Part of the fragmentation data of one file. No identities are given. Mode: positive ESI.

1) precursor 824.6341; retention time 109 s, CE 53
122.924,999  206.886,471  236.905,337  251.030,56  281.049,21  290.847,645  320.866,629  321.869,36  336.846,32  374.806,55  404.827,334  458.772,84  488.789,323  572.754,51  656.712,24

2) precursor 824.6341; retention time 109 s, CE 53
122.924,999  206.886,494  236.905,312  251.031,96  290.847,726  320.866,726  321.868,37  374.809,47  404.827,345  458.774,90  488.789,337  572.749,43

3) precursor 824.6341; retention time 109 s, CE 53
122.924,999  206.886,480  236.905,277  251.031,90  290.847,740  320.866,690  321.869,38  336.844,31  374.812,42  404.828,336  458.771,103  488.790,300  489.789,32  572.751,34

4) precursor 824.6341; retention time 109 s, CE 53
122.925,999  206.861,24  206.886,435  236.905,313  251.033,25  281.051,28  290.847,637  320.866,674  321.868,35  374.809,37  404.828,306  458.773,93  488.789,310  572.751,51

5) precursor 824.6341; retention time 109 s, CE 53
122.925,999  206.886,480  236.905,319  251.031,22  290.847,697  320.866,677  321.868,40  336.844,21  374.811,48  404.828,310  458.771,86  488.789,306  489.790,25  572.747,43  656.712,24

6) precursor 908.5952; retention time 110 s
740.673,999  741.674,313  742.671,814  743.673,125  744.669,188  824.634,751  825.635,346  826.632,626  827.633,163  828.632,200  908.595,562

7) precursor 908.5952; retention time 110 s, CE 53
122.925,999  206.886,524  236.905,311  251.031,175  281.051,32  290.847,587  292.846,30  320.866,611  321.868,40  336.845,61  374.809,63  404.827,269  458.771,193  488.789,508  504.770,27  542.732,59  572.754,114  656.714,42

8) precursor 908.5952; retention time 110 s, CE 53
122.925,999  206.886,526  236.905,319  251.030,107  290.847,613  320.866,644  321.868,36  374.809,60  404.828,293  458.769,193  488.789,519  542.730,39  572.751,110

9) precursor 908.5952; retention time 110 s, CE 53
122.925,999  206.886,533  236.905,366  251.030,70  290.848,657  320.866,594  321.869,46  374.809,60  404.828,314  458.769,176  488.790,516  489.791,38  542.732,48  572.751,134

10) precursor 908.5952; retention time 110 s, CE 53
122.924,999  206.886,547  236.905,347  251.032,28  290.847,648  320.866,550  321.869,38  374.808,56  404.827,271  458.770,178  488.789,516  489.789,31  542.732,37  572.749,117  656.716,58  740.677,30

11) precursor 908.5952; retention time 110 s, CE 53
206.886,875  236.905,476  251.032,92  290.847,965  320.866,999  321.868,72  374.810,97  404.827,372  458.771,392  488.789,788  542.730,126  572.750,296  656.710,132

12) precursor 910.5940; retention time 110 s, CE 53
122.925,999  124.922,177  206.886,524  208.884,128  236.905,249  238.903,108  290.847,549  292.846,235  320.866,463  321.867,61  322.865,280  404.828,159  406.826,140  458.771,95  460.768,88  488.789,255  490.788,290  574.751,82

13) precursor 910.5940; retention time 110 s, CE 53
122.925,999  124.923,162  206.886,506  208.884,148  236.905,261  238.902,100  290.847,516  292.846,231  320.866,414  321.870,68  322.865,261  404.828,147  406.826,142  458.771,108  460.769,84  488.790,201  490.787,292  574.754,73

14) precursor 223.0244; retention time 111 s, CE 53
223.025,999

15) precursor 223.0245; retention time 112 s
104.107,149  116.071,28  122.924,420  124.923,63  156.077,40  175.119,999  176.122,72  189.160,114  194.033,21  196.048,38  206.886,297  208.884,60  213.075,397  214.078,28  215.073,26  223.024,22

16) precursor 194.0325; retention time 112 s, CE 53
194.033,999

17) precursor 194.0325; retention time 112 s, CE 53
79.990,108  194.033,999

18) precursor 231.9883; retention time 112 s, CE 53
231.989,999

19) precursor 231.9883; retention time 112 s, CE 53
231.988,999

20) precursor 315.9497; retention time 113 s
231.988,999  233.987,135  315.950,521

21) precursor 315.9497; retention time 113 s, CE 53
231.989,999

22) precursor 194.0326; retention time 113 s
104.107,114  116.071,25  122.924,483  124.923,75  156.077,39  164.074,22  175.119,999  176.122,66  189.160,106  194.033,23

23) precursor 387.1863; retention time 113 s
213.075,999  214.078,62  215.073,75  387.187,49

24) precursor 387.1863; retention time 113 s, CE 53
196.049,106  213.075,999

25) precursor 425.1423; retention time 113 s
334.992,999  335.996,79  336.990,177  425.142,234

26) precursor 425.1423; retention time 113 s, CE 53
231.989,33  251.031,999

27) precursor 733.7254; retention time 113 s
122.924,816  206.886,624  208.884,129  213.075,318  251.031,294  290.847,999  292.845,285  334.992,121  374.808,128  418.953,132  458.770,300  460.768,137  542.731,433  544.729,224  586.876,136  626.693,174  670.837,146  710.654,151

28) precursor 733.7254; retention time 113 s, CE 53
206.886,514  208.884,92  251.031,999  252.033,92  253.029,132  290.848,447  292.845,116  334.992,210  336.989,53  418.954,245  420.951,79  458.770,160  460.769,82  502.913,83  542.732,119  544.730,87  586.875,101  670.840,52

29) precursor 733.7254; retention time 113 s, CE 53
206.886,472  208.885,92  208.973,82  251.031,999  252.033,76  253.029,153  290.847,456  292.845,103  334.992,219  418.954,212  420.952,65  458.770,141  460.771,65  502.913,65  542.732,114  544.731,60  586.875,114  588.872,52

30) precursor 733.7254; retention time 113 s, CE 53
206.886,518  208.884,98  251.031,999  252.033,100  253.029,115  290.847,499  292.846,132  334.992,218  418.953,214  420.951,70  458.771,153  460.768,75  502.915,64  542.732,119  544.730,71  586.875,91  588.872,49  670.835,54
